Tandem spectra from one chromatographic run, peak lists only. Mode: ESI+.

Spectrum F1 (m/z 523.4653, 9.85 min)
strong (>30%): 523.4645
medium (5-30%): 184.8912 185.0059 199.0541 271.1093 339.3260
weak (<5%): 353.0375 521.4119

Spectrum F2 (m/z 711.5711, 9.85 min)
strong (>30%): 401.2254 711.5706
medium (5-30%): 399.2093 495.2685 496.2621 551.3320 607.3915 641.5193 663.4518 709.5552

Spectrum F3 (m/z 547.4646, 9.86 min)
strong (>30%): 298.3403 545.3723 547.4620
medium (5-30%): 219.1024 247.0928 290.1550 298.3147 448.4353 544.2601 545.4641

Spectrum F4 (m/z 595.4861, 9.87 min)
strong (>30%): 595.4854
medium (5-30%): 253.1792 311.2157
weak (<5%): 158.9674 200.9507 226.9555 312.2257 592.4361 593.4532 593.5052

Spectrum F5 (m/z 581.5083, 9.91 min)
strong (>30%): 581.5059
medium (5-30%): 158.9648 176.0730 211.0966 271.1421 325.2077 578.5370 578.6520 579.4490 579.6743

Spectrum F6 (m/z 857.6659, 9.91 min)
strong (>30%): 857.6667
medium (5-30%): 198.1346 199.1313 226.9546 337.0953 691.5034 719.5435 853.5955 855.5695 855.6245

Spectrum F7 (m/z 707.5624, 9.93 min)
strong (>30%): 707.5605
medium (5-30%): 158.9685 399.2150 495.2678 551.3321 607.4016 641.5072 663.4554 704.5159 705.5138

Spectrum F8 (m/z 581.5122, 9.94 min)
strong (>30%): 581.5067
medium (5-30%): 176.0556 211.0967 578.6487 579.4188 579.6603
weak (<5%): 158.9667 310.9851 325.1977 578.4593

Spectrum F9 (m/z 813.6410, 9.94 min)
strong (>30%): 813.6430
medium (5-30%): 153.1430 158.9738 184.0708 270.9791 529.2912 676.5942 685.4424 811.5685 811.6186

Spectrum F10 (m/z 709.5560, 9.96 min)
strong (>30%): 707.5604 709.5537
medium (5-30%): 200.9439 399.2146 495.2629 551.3324 552.3154 607.3113 641.4166 642.5161

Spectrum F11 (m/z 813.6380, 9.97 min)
strong (>30%): 813.6443
medium (5-30%): 158.9660 184.0797 226.9561 501.2861 685.4356 809.5919 810.6309 811.5348 811.6257

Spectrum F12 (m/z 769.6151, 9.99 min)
strong (>30%): 769.6183
medium (5-30%): 137.1341 158.9665 226.9536 341.2982 485.2812 628.5444 767.5433
weak (<5%): 445.2690 627.4984

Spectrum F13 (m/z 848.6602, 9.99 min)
strong (>30%): 848.6633
medium (5-30%): 216.9302 226.9508 290.9948 294.9421 311.1981 782.5917 845.6307 846.5718 846.6558

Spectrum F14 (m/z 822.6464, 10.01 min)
strong (>30%): 822.6436
medium (5-30%): 264.2759 685.4223 686.4395
weak (<5%): 134.9913 226.9485 632.0694 687.4541 756.5723 819.6168

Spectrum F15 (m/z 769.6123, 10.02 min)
strong (>30%): 769.6146
medium (5-30%): 226.9553 767.5411 767.5857
weak (<5%): 158.9616 627.5231 628.5571 632.5574 698.6320 766.8012

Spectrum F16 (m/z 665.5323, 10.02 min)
strong (>30%): 665.5297
medium (5-30%): 337.1076 338.1086 551.3281 663.4885 663.5272
weak (<5%): 226.9496 495.2725 601.3736 663.4303

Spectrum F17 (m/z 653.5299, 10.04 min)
strong (>30%): 653.5333
medium (5-30%): 226.9317 315.1575 337.0991 369.2605
weak (<5%): 264.2761 338.1192 369.2198 650.5460 651.5123

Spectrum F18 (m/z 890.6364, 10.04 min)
strong (>30%): 822.6485 823.6444
medium (5-30%): 135.0002 158.9673 216.9178 226.9479 720.6281 824.6464 887.6013 887.6645

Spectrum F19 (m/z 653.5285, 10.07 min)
strong (>30%): 653.5295
medium (5-30%): 135.0033 238.1531 264.2420 264.2662 315.1569 317.1652 337.0985 369.2494 651.5059

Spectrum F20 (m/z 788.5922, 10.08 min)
strong (>30%): 720.6072 721.6171
medium (5-30%): 418.2508 419.2526 645.4749 722.6104 786.5167
weak (<5%): 184.0708 226.9391 721.5118

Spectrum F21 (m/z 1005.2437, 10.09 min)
strong (>30%): 1003.2419 1005.2438
weak (<5%): 337.0896 338.0933 355.0720 356.0712 357.0629 359.0272 373.0874 1003.0560

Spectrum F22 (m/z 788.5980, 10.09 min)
strong (>30%): 720.6097 721.6116
medium (5-30%): 164.0131 418.2494 419.2630 645.4792 721.5232 722.6219
weak (<5%): 184.0734 649.4745

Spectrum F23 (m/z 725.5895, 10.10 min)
strong (>30%): 685.4355 725.5884
medium (5-30%): 401.2233 686.4263 687.3993 687.4413 723.5193 723.5750
weak (<5%): 590.5139 721.5712

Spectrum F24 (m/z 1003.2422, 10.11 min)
strong (>30%): 1003.2457
medium (5-30%): 226.9484 299.0569 337.1027 355.0702 356.0678 357.0613 359.0127 371.1027 429.0714

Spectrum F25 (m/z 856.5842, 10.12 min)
strong (>30%): 720.6165 721.6140
medium (5-30%): 418.2571 720.4844 722.5740 722.6243
weak (<5%): 226.9482 319.2338 419.2471 721.4545

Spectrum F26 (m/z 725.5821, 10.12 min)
strong (>30%): 685.4301 686.4398 725.5801
medium (5-30%): 337.1021 399.2079 401.2285 591.4944 687.4418 722.6092 723.5806

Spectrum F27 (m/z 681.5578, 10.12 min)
strong (>30%): 681.5627
medium (5-30%): 365.1379
weak (<5%): 283.1269 317.1289 365.1003 366.1439 615.4054 617.4952 679.5067 679.5499

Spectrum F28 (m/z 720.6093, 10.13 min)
strong (>30%): 720.6069
medium (5-30%): 132.9692 226.9531 282.2822 307.1548 463.2996 591.4541 717.5218 718.5310 718.5970

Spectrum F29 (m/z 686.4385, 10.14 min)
strong (>30%): 684.5845 686.4415
medium (5-30%): 219.0602 317.1786 319.2218 358.9987 360.0144 617.4966 682.5690 683.5490

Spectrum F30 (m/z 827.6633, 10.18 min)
strong (>30%): 827.6581
medium (5-30%): 146.9874 216.9258 226.9565 264.2590 823.5446 823.6507 824.6400 825.4988 825.6385

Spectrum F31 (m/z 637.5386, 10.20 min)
strong (>30%): 637.5355
medium (5-30%): 158.9680 226.9555 329.1962 635.4993
weak (<5%): 172.0376 264.2711 355.2287 634.5100 635.1473

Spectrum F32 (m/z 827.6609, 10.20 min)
strong (>30%): 827.6669
medium (5-30%): 226.9434 264.2561 337.0916 352.8849 691.5331 759.5459 823.6487 824.4636 824.6506

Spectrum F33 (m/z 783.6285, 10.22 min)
strong (>30%): 184.0772 783.6208
medium (5-30%): 164.0132 226.9452 264.2771 527.3101 720.5776 743.4604 781.5546 781.6187

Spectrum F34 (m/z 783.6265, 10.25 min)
strong (>30%): 184.0741 783.6265
medium (5-30%): 164.0093 264.2723 265.2746 473.2912 644.5361 645.4788 720.5956 781.5148

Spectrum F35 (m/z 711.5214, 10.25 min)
strong (>30%): 226.9537 643.5137 644.5081 708.5754 709.5290 709.5737
medium (5-30%): 216.9152 707.5370 708.5398 709.4689

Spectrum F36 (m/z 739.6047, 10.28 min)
strong (>30%): 739.6028
medium (5-30%): 158.9675 401.2166 603.4344 617.5403 672.6344 673.4670 737.5368 737.5776 737.6854

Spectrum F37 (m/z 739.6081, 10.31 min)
strong (>30%): 739.6051
medium (5-30%): 226.9442 401.2195 401.2419 605.5239 673.3724 736.5880 737.5726
weak (<5%): 402.2285 603.4942

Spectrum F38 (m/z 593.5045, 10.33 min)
strong (>30%): 593.5057
medium (5-30%): 121.1086 134.9953 591.5106
weak (<5%): 249.1547 590.5205

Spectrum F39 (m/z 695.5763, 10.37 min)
strong (>30%): 695.5821
medium (5-30%): 216.9300 226.9541 627.4966 629.4513 693.5520
weak (<5%): 180.0636 629.4024 692.4822 693.4078

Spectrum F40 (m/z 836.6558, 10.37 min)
strong (>30%): 226.9544 836.6657
medium (5-30%): 158.9641 184.0736 294.9084 294.9450 430.9182 832.6513 833.6455 834.6593

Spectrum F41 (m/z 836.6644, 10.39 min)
strong (>30%): 836.6647
medium (5-30%): 158.9649 213.0166 226.9549 430.9041 630.4489 769.5633 833.6436 834.5897 834.6805

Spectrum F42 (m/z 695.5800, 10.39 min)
strong (>30%): 695.5853
medium (5-30%): 218.9236 233.0783 629.4518 693.5178
weak (<5%): 226.9204 226.9387 226.9624 325.2157 338.1062

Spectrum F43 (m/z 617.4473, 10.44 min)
strong (>30%): 219.0612 617.4462
medium (5-30%): 220.0577 614.5747 615.5067
weak (<5%): 164.9349 233.0798 249.1090 337.0959 344.2167

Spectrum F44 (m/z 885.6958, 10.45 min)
strong (>30%): 158.9508 158.9706 226.9537 617.4605 822.6739 883.6426
medium (5-30%): 270.9659 311.3047 362.9214 683.5166

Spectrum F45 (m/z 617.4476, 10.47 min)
strong (>30%): 219.0618 617.4516
medium (5-30%): 219.0056 233.0777 615.5034
weak (<5%): 201.0205 216.9168 220.0530 226.9542 247.0966

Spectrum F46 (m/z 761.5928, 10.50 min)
strong (>30%): 211.0971 761.5885
medium (5-30%): 216.9236 505.3390 506.3499 552.4923 624.4709 758.5732 759.5658 759.6096

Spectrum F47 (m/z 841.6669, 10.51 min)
strong (>30%): 226.9544 841.6741
medium (5-30%): 294.9419 362.9319 774.5181 837.6627 838.6167 838.6719 839.5909 839.6823

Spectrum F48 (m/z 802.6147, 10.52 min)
strong (>30%): 734.6271 735.6230
medium (5-30%): 226.9512 418.2518 622.4707 734.5417 736.6128 798.6543 799.6551 800.6506

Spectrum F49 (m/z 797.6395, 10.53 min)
strong (>30%): 797.6441
medium (5-30%): 226.9557 264.2660 485.2922 629.4397 663.5488 732.6169 734.4691 734.6184 795.5410

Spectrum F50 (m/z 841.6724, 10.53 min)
strong (>30%): 841.6755
medium (5-30%): 226.9573 837.6519 838.6612 839.5948 839.6689
weak (<5%): 253.0579 311.2944 772.5684 783.5545

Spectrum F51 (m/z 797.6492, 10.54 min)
strong (>30%): 797.6440
medium (5-30%): 135.0075 158.9642 218.9198 226.9464 429.3352 734.5222 734.6220 795.4991 795.5845

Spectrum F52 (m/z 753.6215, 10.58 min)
strong (>30%): 616.5666 617.5577 709.3903 710.3981 711.3838
medium (5-30%): 617.4434 686.6399 709.3444 711.3333 712.3694

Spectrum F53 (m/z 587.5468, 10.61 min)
strong (>30%): 587.5409
weak (<5%): 217.0485

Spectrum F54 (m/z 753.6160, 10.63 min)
strong (>30%): 753.6191
medium (5-30%): 616.4997 616.5654 617.5678 711.3499
weak (<5%): 617.4660 709.3656 710.3695 751.5512 751.6030

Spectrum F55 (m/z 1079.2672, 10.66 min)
strong (>30%): 1077.2648 1079.2595
medium (5-30%): 226.9498 355.0664 357.0712 371.1056 373.0871 429.0862 430.9064 1077.0571

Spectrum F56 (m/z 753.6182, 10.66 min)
strong (>30%): 753.6190
medium (5-30%): 616.5537 617.5288 618.4533 686.6178 687.6466 709.3795 710.4071 711.3986 712.3911

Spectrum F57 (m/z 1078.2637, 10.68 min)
strong (>30%): 1078.2581
medium (5-30%): 226.9469 355.0668 356.0653 357.0714 359.0175 371.1006 374.0447 429.0807 430.0947

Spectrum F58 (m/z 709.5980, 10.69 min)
strong (>30%): 709.5923
medium (5-30%): 233.0616 365.1300 643.4868 644.4588 706.5239 707.1312 707.4779 707.5089 707.5569

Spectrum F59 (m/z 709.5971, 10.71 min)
strong (>30%): 709.5966
medium (5-30%): 200.9605 226.9558 643.4609 707.4974
weak (<5%): 176.0625 233.0781 234.0855 365.1368 707.5435

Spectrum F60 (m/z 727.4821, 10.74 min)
strong (>30%): 727.4885
medium (5-30%): 115.0660 226.9514 316.2595 415.2451 417.2419 685.4305 686.3993 686.4526
weak (<5%): 387.2624

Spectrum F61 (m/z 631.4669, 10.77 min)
strong (>30%): 233.0754 631.4600
medium (5-30%): 158.9646 226.9523 234.0795
weak (<5%): 235.0771 319.2025 629.4728 629.5483

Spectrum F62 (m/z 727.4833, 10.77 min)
strong (>30%): 727.4838
medium (5-30%): 241.0248 299.2775 385.2339 660.5904 685.4254 686.4041 686.4480 687.4412 725.5744

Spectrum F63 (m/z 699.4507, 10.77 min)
strong (>30%): 233.0748 631.4626 632.4696
medium (5-30%): 226.9553 633.4691
weak (<5%): 158.9644 233.0072 234.0830 632.3516 696.5794

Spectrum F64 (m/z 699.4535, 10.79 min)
strong (>30%): 233.0777 631.4686 632.4667
medium (5-30%): 234.0790 633.4604
weak (<5%): 294.9486 631.2586 634.4615 672.5199

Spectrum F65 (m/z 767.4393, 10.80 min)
strong (>30%): 233.0791 631.4628 632.4679
medium (5-30%): 226.9542 233.0251 234.0821 633.4816
weak (<5%): 158.9647 765.5684 767.4343

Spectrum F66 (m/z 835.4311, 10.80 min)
strong (>30%): 631.4683 632.4720
medium (5-30%): 233.0733 631.3391 632.4270 633.4456 633.4752 699.4673 767.4506 768.4318

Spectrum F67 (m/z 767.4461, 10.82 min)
strong (>30%): 233.0771 631.4634 632.4767
medium (5-30%): 234.0849 631.2806 633.4642
weak (<5%): 226.9488 632.3614 633.3595 699.4034

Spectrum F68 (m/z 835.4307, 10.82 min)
strong (>30%): 631.4681 632.4666
medium (5-30%): 158.9602 226.9496 233.0631 234.0721 633.4697 699.4745 767.4341 832.6766

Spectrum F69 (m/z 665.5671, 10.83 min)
strong (>30%): 665.5703
medium (5-30%): 158.9706 226.9485 233.0792 264.2632 337.0729 338.1065 631.4857 632.4449 663.6072

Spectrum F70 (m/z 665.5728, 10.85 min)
strong (>30%): 665.5746
medium (5-30%): 158.9743 226.9513 233.0747 264.2667 337.1071 662.6195 663.5728
weak (<5%): 283.2772 662.5653

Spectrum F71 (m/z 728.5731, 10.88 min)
strong (>30%): 660.5935 661.5992
medium (5-30%): 280.2677 417.2792 660.4578 661.4987 662.5679 662.6011 685.4139 686.4271

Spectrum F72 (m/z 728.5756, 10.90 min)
strong (>30%): 660.5869 661.5967
medium (5-30%): 660.4667 662.5587 662.6083 682.5763 685.4302
weak (<5%): 135.0060 417.2694 686.4426

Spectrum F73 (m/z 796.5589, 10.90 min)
strong (>30%): 660.5882
medium (5-30%): 329.2382 660.4808 661.4935 661.5842 662.5770 662.6096 727.4807 729.5363
weak (<5%): 729.4897

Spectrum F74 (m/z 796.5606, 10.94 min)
strong (>30%): 660.5945 661.6001
medium (5-30%): 135.0082 513.2725 541.3568 662.6079 663.6187 727.4822
weak (<5%): 158.9664 591.0307

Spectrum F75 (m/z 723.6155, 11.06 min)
strong (>30%): 723.6129
medium (5-30%): 132.0907 158.9718 226.9465 685.4078 686.4299 720.5254 720.6360 721.5102 721.5740

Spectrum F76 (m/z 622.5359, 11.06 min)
strong (>30%): 216.9231 226.9582 280.9689 282.2842 283.0016 416.9641 477.9999 539.9946 541.0132 619.5712

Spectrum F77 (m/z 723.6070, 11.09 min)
strong (>30%): 723.6084
medium (5-30%): 685.4287 686.4412 721.5430 721.5900
weak (<5%): 106.9658 137.0524 352.2516 409.2549 657.4612

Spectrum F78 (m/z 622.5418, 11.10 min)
strong (>30%): 622.5468
medium (5-30%): 158.9630 175.0323 351.0249 351.9497 475.9909 477.9952 619.4998 619.5547 620.2640

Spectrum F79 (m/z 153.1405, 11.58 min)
strong (>30%): 153.1404
medium (5-30%): 96.0868 111.0931 125.1066 126.1080

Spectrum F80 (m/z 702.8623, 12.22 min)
strong (>30%): 226.9515
medium (5-30%): 158.9662 362.9253 430.9117
weak (<5%): 227.9558 294.9392

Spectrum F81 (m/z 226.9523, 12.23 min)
strong (>30%): 162.9951
medium (5-30%): 144.0880 161.9756 164.9906 172.9931 174.9903

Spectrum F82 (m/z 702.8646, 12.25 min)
strong (>30%): 226.9521
medium (5-30%): 158.9675 184.0743 227.9579 362.9284
weak (<5%): 228.9580 294.9373 430.9139

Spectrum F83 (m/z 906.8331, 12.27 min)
strong (>30%): 226.9514 362.9245 430.9137
medium (5-30%): 158.9684 227.9546 294.9370 404.9182 498.9024 566.8655
weak (<5%): 702.8701

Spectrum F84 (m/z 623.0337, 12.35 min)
strong (>30%): 477.9891 540.0082 558.0184 623.0305
medium (5-30%): 331.9587 351.9573 393.9668 413.9755 455.9849 475.9946

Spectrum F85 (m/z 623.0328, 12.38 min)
strong (>30%): 477.9854 540.0075 558.0140 623.0306
medium (5-30%): 393.9625 413.9745 415.9650 455.9842 475.9866 541.0133

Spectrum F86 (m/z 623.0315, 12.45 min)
strong (>30%): 475.9928 477.9906 540.0032 558.0138 623.0322
medium (5-30%): 331.9517 393.9713 415.9693 455.9898 541.0129

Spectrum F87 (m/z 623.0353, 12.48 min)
strong (>30%): 477.9885 540.0052 558.0201 623.0332
medium (5-30%): 393.9660 413.9793 415.9703 455.9855 475.9955 541.0100

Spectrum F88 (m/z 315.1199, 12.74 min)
strong (>30%): 105.0369 149.0619
medium (5-30%): 105.0051 106.0438 135.1186 149.0119 150.0664 177.9547 216.9441 260.1446

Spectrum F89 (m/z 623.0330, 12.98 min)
strong (>30%): 477.9895 540.0047 558.0154 623.0318
medium (5-30%): 331.9542 393.9709 413.9764 415.9726 455.9871 475.9940

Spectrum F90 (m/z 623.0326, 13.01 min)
strong (>30%): 477.9898 540.0048 558.0156 623.0302
medium (5-30%): 393.9708 413.9783 415.9692 455.9881 475.9947 541.0099

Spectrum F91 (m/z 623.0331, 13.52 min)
strong (>30%): 477.9897 540.0058 558.0167 623.0289
medium (5-30%): 393.9688 413.9780 415.9730 455.9894 475.9944 541.0089

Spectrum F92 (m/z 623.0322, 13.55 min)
strong (>30%): 477.9911 540.0043 558.0192 623.0328
medium (5-30%): 331.9547 393.9712 413.9731 415.9729 455.9887 475.9941

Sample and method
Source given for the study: animalia
Mass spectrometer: maXis
Preparation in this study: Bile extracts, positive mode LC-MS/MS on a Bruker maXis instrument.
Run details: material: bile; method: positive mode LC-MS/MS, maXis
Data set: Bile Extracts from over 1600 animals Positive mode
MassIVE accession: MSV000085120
